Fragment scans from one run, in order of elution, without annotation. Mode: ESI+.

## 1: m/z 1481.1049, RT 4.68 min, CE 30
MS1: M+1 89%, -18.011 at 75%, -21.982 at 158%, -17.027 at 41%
86.0964 59
146.9816 53
184.0735 26
304.1922 28
304.2314 26
542.4906 76
595.4651 22
666.4805 71
725.5555 100
778.5352 65

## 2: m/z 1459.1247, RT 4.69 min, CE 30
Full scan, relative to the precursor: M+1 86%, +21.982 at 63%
86.0965 14
124.9999 8
184.0734 100
304.2189 9
703.5746 3
756.5486 9
1290.3092 2
1459.1277 2

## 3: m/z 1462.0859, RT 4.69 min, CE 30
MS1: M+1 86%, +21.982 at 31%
86.0964 11
124.9999 4
184.0734 100
198.0889 2
304.2184 3
706.5358 10
756.5542 9
1462.0673 5

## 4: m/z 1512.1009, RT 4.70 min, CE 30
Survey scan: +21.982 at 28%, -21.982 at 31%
86.0965 12
124.9997 7
184.0733 100
304.2124 3
706.5388 6
756.5473 2
806.5692 7
1512.1005 5

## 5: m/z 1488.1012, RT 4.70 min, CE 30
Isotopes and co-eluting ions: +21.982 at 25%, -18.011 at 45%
86.0966 12
124.9995 4
184.0734 100
304.2277 3
706.5386 6
782.5706 7

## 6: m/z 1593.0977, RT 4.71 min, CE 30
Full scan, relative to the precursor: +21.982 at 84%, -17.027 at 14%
86.0965 12
146.9823 6
184.0733 100
185.0778 5
304.1938 10
304.2355 5
706.5389 11
707.5386 4
713.2380 4
1560.1467 3

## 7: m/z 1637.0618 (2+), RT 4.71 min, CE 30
86.0965 27
146.9818 100
259.4019 8
304.2052 33
523.4700 32
545.4544 41
669.4427 40
710.4531 9
728.5170 95
1861.5266 8

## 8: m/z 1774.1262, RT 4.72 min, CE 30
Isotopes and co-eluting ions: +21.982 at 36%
81.0700 18
93.0701 21
95.0855 17
107.0859 15
121.1013 18
304.2094 24
339.2904 47
340.2928 19
627.5344 100
628.5394 78

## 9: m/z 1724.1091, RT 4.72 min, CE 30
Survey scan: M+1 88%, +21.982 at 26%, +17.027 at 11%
81.0700 23
83.0853 16
95.0855 27
121.1008 15
304.2160 15
339.2892 26
577.5189 100
627.5359 81
651.5344 23
652.5338 19

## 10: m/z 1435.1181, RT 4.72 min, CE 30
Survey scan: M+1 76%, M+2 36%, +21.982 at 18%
86.0965 10
124.9997 4
146.9824 6
184.0734 100
304.2102 12
545.4561 3
706.5356 8
712.9993 2
728.5222 3
1435.1017 3

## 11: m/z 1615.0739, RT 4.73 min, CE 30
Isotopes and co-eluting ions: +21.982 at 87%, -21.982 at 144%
86.0964 23
146.9821 100
184.0732 65
304.1897 36
304.2310 57
546.4662 24
670.4478 27
713.4537 32
728.5219 99
729.5178 97

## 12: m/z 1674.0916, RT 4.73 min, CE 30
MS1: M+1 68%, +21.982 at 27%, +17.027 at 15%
71.0856 8
81.0700 18
83.0858 16
95.0857 24
109.1016 18
146.9814 7
304.2011 22
577.5190 100
651.5313 42
652.5406 38

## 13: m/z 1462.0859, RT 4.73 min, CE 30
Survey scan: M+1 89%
86.0965 10
125.0004 3
184.0734 100
304.2256 6
706.5443 9
713.4887 3
756.5461 10
1462.0734 6

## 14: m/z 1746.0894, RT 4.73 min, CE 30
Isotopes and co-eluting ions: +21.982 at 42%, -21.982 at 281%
207.9986 6
283.0191 100
304.2113 19
577.5204 5
627.5331 4
649.5168 14
712.8511 4
858.5276 4
859.5261 31
909.5443 55

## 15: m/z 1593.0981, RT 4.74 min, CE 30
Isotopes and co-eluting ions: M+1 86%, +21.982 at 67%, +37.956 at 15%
146.2282 8
184.0733 100
304.1922 17
706.5420 10
710.4902 10
832.3569 9
1496.8429 9

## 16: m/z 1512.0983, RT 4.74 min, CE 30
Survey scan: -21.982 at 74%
86.0965 7
124.9996 5
146.9676 4
146.9819 4
184.0734 100
304.1931 8
304.2327 7
706.5379 7
806.5619 6
1512.0859 5

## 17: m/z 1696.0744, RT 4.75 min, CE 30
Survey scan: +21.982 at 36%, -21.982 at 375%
120.9659 5
207.9984 19
283.0190 100
304.1978 15
577.5177 13
673.5133 5
858.5193 12
859.5302 91
1294.3995 5
1343.9216 4

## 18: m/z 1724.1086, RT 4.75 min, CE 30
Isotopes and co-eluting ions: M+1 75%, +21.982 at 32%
81.0699 32
91.0542 21
93.0699 17
95.0855 34
109.1013 18
339.2894 26
577.5188 84
627.5350 60
651.5341 100
652.5382 95

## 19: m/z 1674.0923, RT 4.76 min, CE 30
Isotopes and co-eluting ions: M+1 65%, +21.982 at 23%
79.0543 13
81.0700 23
91.0543 15
93.0699 13
95.0857 25
109.1012 12
304.2113 14
577.5186 88
651.5346 100
652.5372 87

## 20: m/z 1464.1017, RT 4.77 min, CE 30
86.0965 9
125.0000 5
184.0735 100
304.2115 3
732.5546 24
1464.1052 8

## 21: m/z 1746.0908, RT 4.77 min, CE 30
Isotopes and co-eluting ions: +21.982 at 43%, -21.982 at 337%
120.9665 7
184.0729 6
207.9980 25
283.0191 100
304.2010 22
627.5328 6
649.5092 12
858.5185 7
859.5202 43
909.5486 48

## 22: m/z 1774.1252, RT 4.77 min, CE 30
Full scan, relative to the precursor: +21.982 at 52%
71.0855 8
81.0702 7
91.0543 8
95.0855 11
109.1011 6
119.0855 7
283.0197 6
304.2130 5
341.3051 32
627.5344 100

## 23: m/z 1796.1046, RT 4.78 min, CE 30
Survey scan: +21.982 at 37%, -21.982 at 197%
95.0858 3
203.0522 5
265.0074 3
283.0189 100
304.1931 3
304.2330 2
341.3049 5
627.5324 6
649.5175 23
909.5460 65

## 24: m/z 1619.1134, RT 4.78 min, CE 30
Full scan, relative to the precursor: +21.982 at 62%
86.0965 7
125.0002 3
184.0734 100
185.0772 8
304.2062 9
713.2986 3
732.5509 10
733.5533 9

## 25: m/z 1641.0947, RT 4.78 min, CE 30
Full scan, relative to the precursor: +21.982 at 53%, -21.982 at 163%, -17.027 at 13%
86.0966 27
146.9814 91
184.0735 12
304.2067 35
571.4685 35
572.4728 15
695.4617 28
696.4592 11
754.5399 99
755.5356 100

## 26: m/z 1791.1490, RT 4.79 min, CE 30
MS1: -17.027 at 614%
81.0700 18
85.1014 13
91.0543 16
95.0856 25
109.1011 13
119.0857 15
341.3047 63
342.3077 17
627.5339 100
628.5368 72

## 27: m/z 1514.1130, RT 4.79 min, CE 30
86.0965 10
124.9999 4
184.0734 100
304.1999 4
627.5356 3
732.5544 9
782.5694 8
1514.1277 5

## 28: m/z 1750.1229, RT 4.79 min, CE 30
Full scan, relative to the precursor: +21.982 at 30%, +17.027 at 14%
81.0699 24
83.0855 13
95.0856 25
109.1010 14
341.3051 33
342.3079 13
603.5338 100
604.5375 72
627.5342 65
628.5380 46

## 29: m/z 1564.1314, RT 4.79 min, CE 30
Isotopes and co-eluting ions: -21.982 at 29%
86.0963 11
125.0001 7
184.0733 100
185.0769 3
304.1904 3
304.2298 4
385.4824 2
453.0143 2
732.5532 3
783.5658 3

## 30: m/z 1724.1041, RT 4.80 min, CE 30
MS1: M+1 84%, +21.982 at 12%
71.0857 12
81.0698 20
91.0545 18
95.0856 21
304.2106 15
341.3052 20
577.5198 52
627.5333 43
651.5350 100
652.5388 95

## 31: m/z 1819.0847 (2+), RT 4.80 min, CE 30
286.9907 100
287.9935 7
304.1950 14
402.8830 4
485.2072 4
627.5313 12
713.5002 4
931.5313 51
932.5327 49
1191.2161 4

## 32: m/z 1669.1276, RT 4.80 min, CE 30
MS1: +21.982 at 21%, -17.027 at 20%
86.0966 10
124.9998 5
184.0734 100
185.0764 6
304.2148 4
782.5692 7
783.5756 7

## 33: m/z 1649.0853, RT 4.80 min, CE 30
81.0698 7
83.0855 8
94.3236 7
95.0856 11
304.2057 40
342.2985 9
391.2764 8
577.5181 100
578.5228 64
710.4192 12

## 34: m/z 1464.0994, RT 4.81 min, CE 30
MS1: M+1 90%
86.0964 9
124.9999 5
184.0734 100
732.5541 19
1464.0992 6

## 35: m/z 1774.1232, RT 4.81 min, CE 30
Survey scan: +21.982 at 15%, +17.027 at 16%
71.0856 9
81.0699 14
91.0542 14
95.0855 15
105.0699 9
119.0856 10
341.3049 48
342.3082 14
627.5344 100
628.5376 76

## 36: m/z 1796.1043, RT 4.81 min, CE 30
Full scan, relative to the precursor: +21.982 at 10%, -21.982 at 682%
203.0529 5
265.0086 4
283.0190 100
284.0218 6
304.2048 5
341.3058 5
649.5151 16
650.5234 12
909.5455 46
910.5476 45

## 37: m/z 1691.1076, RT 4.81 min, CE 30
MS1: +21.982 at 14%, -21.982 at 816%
86.0964 32
146.9815 55
304.1873 13
304.2284 15
621.4832 60
622.4880 40
745.4767 36
746.4793 24
804.5504 100
805.5545 92

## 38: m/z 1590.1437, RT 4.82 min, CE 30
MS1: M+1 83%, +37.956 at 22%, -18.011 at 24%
86.0964 7
124.9996 3
184.0734 100
304.1899 3
782.5696 14
808.5885 14
1590.1262 5

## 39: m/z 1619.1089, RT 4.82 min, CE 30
86.0965 6
124.9996 3
184.0734 100
732.5544 20

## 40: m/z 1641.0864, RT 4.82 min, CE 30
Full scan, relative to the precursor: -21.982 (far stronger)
86.0964 26
142.6991 19
146.9815 88
184.0731 97
304.2077 97
305.1180 19
738.9105 17
754.5316 100
755.5368 95
1304.2614 18

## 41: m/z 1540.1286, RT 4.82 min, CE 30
86.0964 9
124.9997 5
184.0734 100
304.1938 3
732.5521 3
758.5668 8
782.5682 8
1540.1399 6

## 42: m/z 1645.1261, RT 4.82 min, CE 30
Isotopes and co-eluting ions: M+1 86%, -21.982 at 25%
75.2685 4
81.6444 5
86.0964 7
120.9422 4
137.8777 4
184.0733 100
224.4913 4
304.1982 15
710.4994 6
782.5775 11

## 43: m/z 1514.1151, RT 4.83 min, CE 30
86.0964 12
124.9998 7
184.0733 100
732.5535 9
782.5687 10
1514.1156 5

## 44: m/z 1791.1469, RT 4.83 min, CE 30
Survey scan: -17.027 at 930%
71.0855 9
81.0700 13
91.0540 12
95.0857 13
119.0853 10
304.1967 9
341.3050 41
342.3075 15
627.5345 100
628.5381 66

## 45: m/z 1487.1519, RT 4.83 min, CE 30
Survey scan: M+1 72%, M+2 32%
86.0963 10
125.0000 5
184.0734 100
304.2196 3
705.5915 5
782.5695 9

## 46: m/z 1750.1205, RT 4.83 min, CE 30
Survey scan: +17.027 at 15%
81.0700 17
83.0855 5
93.0699 5
95.0855 17
97.1013 9
109.1009 4
304.2044 12
341.3056 22
603.5343 100
627.5346 70

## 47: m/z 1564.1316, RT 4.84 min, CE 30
86.0964 10
124.9998 5
184.0732 100
782.5686 29
1564.1277 7

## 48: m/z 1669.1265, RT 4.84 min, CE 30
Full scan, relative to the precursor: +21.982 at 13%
86.0964 8
124.9999 4
184.0734 100
185.0768 6
782.5688 14
783.5729 13

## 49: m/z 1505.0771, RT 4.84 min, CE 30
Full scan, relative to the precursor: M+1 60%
86.0965 9
124.9994 5
184.0733 100
185.0768 5
782.5698 12
783.5735 10

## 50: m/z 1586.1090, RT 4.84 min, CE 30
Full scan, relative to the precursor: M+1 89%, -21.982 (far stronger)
71.0729 6
86.0964 31
146.9819 45
304.2235 4
313.2740 7
489.2352 5
599.5068 10
621.4851 100
745.4789 28
804.5507 72

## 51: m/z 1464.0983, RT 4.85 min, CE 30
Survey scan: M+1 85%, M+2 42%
86.0965 9
124.9999 5
184.0734 100
732.5541 22
1464.0963 8

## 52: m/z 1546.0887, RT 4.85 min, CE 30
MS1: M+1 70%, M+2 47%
86.0965 11
124.9999 3
184.0734 100
185.0767 3
304.2303 3
711.8145 2
782.5711 19
783.5541 2
784.5657 2

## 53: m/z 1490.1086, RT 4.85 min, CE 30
86.0965 11
125.0000 6
184.0733 100
185.0764 3
732.5510 8
758.5704 9
1490.1160 7

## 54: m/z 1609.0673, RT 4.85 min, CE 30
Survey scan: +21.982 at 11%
79.0540 8
91.0542 12
95.0855 13
117.0693 10
184.0734 25
304.1955 24
359.2573 100
360.2601 26
364.2614 37
412.8347 8

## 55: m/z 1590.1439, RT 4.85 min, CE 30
86.0965 12
124.9999 6
184.0733 100
782.5690 8
808.5848 8
1590.1427 3

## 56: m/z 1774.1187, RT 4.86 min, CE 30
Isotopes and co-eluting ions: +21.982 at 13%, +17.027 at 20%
81.0700 5
91.0545 11
95.0855 15
105.0698 4
119.0858 4
133.1012 5
203.1800 4
304.2059 13
341.3036 40
627.5349 100

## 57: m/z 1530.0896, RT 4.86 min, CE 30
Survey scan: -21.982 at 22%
86.0964 11
124.9994 4
184.0734 100
185.0768 6
304.2067 5
782.5707 7
783.5765 6
808.5862 3

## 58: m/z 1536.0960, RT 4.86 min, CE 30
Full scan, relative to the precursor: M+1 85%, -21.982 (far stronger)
86.0965 39
146.9818 88
184.0727 19
571.4702 44
621.4856 60
695.4626 22
745.4817 24
754.5353 97
804.5527 100
1536.0876 23

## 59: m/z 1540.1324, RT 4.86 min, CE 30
86.0964 11
124.9998 6
184.0733 100
185.0768 6
758.5703 4
759.5704 4
782.5679 4
783.5700 4

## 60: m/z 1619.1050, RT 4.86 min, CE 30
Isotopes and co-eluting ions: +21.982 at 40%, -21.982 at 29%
86.0963 11
124.9996 4
184.0734 100
185.0756 3
304.2209 8
732.5486 10
809.5801 5
810.5850 6
1127.1621 2

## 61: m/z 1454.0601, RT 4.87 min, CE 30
86.0965 6
125.0003 3
184.0735 100
185.0772 6
304.1929 3
732.5574 8
733.5604 9

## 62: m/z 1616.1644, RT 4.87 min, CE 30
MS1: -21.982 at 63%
86.0965 13
124.9998 7
184.0734 100
808.5850 19
1616.1656 4

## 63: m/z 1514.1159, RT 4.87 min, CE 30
86.0965 9
125.0000 4
184.0734 100
732.5538 10
782.5688 10
1514.1158 6

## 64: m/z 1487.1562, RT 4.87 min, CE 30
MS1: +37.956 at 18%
86.0965 11
125.0000 5
146.9817 5
184.0734 100
304.2000 5
705.5930 7
754.5334 5
755.5370 5
782.5683 13
1487.1385 6

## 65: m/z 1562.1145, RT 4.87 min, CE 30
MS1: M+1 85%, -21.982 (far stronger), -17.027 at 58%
86.0964 69
146.9817 100
184.0732 37
304.1966 27
621.4808 42
647.4992 29
754.5400 56
780.5471 39
804.5495 79
830.5619 39

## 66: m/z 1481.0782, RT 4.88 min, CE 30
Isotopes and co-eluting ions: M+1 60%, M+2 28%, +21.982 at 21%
86.0965 8
124.9997 5
184.0734 100
185.0765 4
304.2087 4
732.5516 9
733.5511 4
758.5635 5
759.5645 4

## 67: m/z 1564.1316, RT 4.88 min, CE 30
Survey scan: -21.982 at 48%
86.0964 10
124.9998 6
184.0733 100
185.0767 6
782.5689 13
783.5723 13

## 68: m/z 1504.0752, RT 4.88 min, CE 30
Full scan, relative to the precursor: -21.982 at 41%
86.0966 9
125.0000 5
184.0734 100
185.0769 6
304.2148 4
755.5327 3
782.5679 12
783.5732 14

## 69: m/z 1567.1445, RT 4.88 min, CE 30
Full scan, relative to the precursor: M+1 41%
86.0964 12
124.9998 6
184.0733 100
185.0767 8
758.5681 5
759.5723 5
784.5750 2
808.5848 5
809.5881 5
1567.1471 6

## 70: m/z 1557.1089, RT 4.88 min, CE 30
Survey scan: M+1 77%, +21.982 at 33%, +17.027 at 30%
86.0963 7
125.0002 5
184.0734 100
185.0767 4
304.2079 5
808.5846 15
809.5925 5

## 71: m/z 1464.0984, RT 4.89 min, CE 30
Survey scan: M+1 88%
86.0965 10
124.9999 6
184.0734 100
732.5538 17
1464.1014 6

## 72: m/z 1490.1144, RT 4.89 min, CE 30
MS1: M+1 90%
86.0964 10
124.9998 5
184.0733 100
732.5541 10
758.5690 11
1490.1158 7

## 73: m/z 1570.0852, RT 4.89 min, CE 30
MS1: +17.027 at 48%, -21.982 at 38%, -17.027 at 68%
86.0964 11
125.0000 6
184.0733 100
185.0768 14
186.0777 7
304.2039 3
732.5519 3
758.5701 6
760.5714 3
810.5967 4

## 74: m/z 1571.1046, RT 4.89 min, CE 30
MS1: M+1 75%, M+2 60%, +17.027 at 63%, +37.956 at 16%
86.0965 9
124.9999 5
184.0733 100
185.0770 13
186.0789 4
304.2250 2
758.5677 5
759.5743 6

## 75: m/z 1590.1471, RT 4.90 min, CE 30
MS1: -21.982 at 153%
86.0965 12
124.9999 6
184.0734 100
782.5694 8
808.5850 8
1590.1390 3

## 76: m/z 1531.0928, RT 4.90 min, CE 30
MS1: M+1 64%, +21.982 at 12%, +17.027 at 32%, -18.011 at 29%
86.0964 9
125.0001 4
146.9818 5
184.0734 100
185.0769 4
781.5545 4
782.5639 9
783.5665 5
808.5861 7
809.5873 6

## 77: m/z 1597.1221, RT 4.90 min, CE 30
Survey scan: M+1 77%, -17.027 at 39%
86.0964 9
184.0734 100
185.0767 6
304.2238 5
758.5734 9
759.5779 8
809.5867 4

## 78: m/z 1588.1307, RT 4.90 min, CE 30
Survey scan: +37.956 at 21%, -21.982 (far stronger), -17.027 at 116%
86.0964 57
146.9818 100
184.0739 24
575.4980 19
597.4835 50
647.5008 79
721.4755 23
771.4893 29
780.5519 96
830.5685 90

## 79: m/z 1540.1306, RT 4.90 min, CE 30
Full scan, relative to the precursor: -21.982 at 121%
86.0964 11
124.9998 5
184.0733 100
732.5537 9
758.5691 9
782.5683 11
808.5836 9
1540.1290 10

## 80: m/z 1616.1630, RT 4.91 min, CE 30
86.0965 12
124.9999 6
184.0734 100
185.0768 6
808.5842 10
809.5886 10

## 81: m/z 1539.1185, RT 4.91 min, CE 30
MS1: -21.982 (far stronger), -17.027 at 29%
86.0964 47
146.9817 100
184.0735 31
597.4843 50
598.4886 35
721.4757 28
722.4810 26
780.5508 87
781.5555 83
1539.1134 22

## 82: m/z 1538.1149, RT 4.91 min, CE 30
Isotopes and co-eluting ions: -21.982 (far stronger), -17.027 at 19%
81.0698 5
86.0966 29
146.9818 54
184.0736 13
198.0881 5
575.5038 16
597.4849 46
721.4783 29
780.5513 100
1538.1171 12

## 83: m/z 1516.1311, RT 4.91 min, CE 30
86.0965 11
124.9999 6
184.0734 100
758.5692 16
1516.1307 5

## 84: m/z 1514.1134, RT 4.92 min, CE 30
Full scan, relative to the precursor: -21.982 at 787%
86.0964 10
124.9999 5
146.9822 5
184.0735 100
304.2294 2
732.5582 11
755.5373 4
782.5673 14
1514.1282 8

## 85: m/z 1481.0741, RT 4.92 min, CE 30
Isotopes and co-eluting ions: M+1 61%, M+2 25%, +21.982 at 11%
86.0967 7
124.9997 2
184.0734 100
185.0771 6
304.2208 5
732.5535 8
733.5576 4
758.5643 6
759.5758 7

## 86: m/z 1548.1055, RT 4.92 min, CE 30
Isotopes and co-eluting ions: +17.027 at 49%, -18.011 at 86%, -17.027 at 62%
86.0966 9
124.9997 4
184.0734 100
304.2175 3
758.5685 14
790.5679 3

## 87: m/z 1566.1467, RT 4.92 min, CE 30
86.0964 10
124.9998 6
184.0733 100
185.0767 6
758.5690 6
759.5727 6
808.5847 6
809.5875 6

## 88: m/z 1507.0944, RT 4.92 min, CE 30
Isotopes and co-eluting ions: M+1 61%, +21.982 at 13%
86.0965 8
125.0000 4
184.0734 100
185.0768 6
758.5690 13
759.5728 9

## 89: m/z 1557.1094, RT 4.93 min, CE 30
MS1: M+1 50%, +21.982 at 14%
86.0965 9
124.9997 3
184.0734 100
185.0767 5
304.1919 2
808.5853 14
809.5863 10

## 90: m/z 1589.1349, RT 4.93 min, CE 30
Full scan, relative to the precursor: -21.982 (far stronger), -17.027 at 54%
86.0965 66
146.9817 100
597.4887 31
647.5027 51
648.5078 35
780.5549 65
781.5542 57
830.5676 68
831.5698 72
1589.1289 27

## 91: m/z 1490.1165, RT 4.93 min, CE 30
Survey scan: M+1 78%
86.0964 10
124.9999 5
184.0733 100
732.5535 10
758.5690 9
1490.1116 6

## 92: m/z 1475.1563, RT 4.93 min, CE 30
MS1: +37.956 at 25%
86.0965 10
104.1066 3
124.9998 6
184.0734 100
185.0770 7
304.2033 3
717.5876 4
718.5908 4
758.5722 4
759.5714 5

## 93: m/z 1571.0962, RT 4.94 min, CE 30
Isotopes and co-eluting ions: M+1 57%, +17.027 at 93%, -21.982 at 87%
86.0965 12
125.0002 5
184.0734 100
185.0767 13
186.0778 5
758.5666 10
759.5764 10
780.5476 3
781.5521 3

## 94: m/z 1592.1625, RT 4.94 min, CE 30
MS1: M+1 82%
86.0965 12
125.0000 6
184.0734 100
758.5690 10
834.6026 10
1592.1586 5

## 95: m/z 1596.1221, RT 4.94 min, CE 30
86.0964 9
125.0004 5
184.0735 100
185.0770 7
304.2043 4
758.5703 11
759.5699 12

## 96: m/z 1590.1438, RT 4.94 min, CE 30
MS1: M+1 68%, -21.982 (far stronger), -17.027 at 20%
86.0965 19
125.0000 6
146.9818 15
184.0735 100
304.2018 6
781.5559 8
782.5685 15
808.5898 11
831.5677 6
1590.1355 8

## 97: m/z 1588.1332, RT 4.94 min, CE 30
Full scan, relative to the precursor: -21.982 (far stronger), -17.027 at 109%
86.0966 56
146.9819 91
184.0741 21
575.5030 14
597.4861 40
647.5024 68
721.4804 36
771.4948 30
780.5521 94
830.5665 100

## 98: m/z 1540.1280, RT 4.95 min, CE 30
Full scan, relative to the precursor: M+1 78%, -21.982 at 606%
86.0965 12
124.9998 4
146.9818 7
184.0734 100
598.4890 3
758.5695 12
780.5516 5
781.5560 7
782.5665 15
1540.1288 7

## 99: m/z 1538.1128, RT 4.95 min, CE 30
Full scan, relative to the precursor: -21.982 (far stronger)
86.0965 25
95.0856 4
146.9818 51
184.0739 5
198.0892 4
575.5032 15
597.4853 45
721.4777 26
780.5512 100
1538.1125 14

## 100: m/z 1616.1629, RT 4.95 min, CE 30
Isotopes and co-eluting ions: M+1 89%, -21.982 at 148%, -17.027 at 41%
86.0964 12
124.9999 6
146.9816 3
184.0734 100
304.2002 4
808.5849 22
1616.1404 5

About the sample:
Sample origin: Homo sapiens
MS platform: Thermo Q Exactive HF hybrid Orbitrap
Treatment: fatty acid supplementation
Method: reversed phase C18, positive mode
Material: iPSC-derived cardiomyocytes
Mass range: highmz
Genotype: HADHA mutant
Time: 6 days
Study: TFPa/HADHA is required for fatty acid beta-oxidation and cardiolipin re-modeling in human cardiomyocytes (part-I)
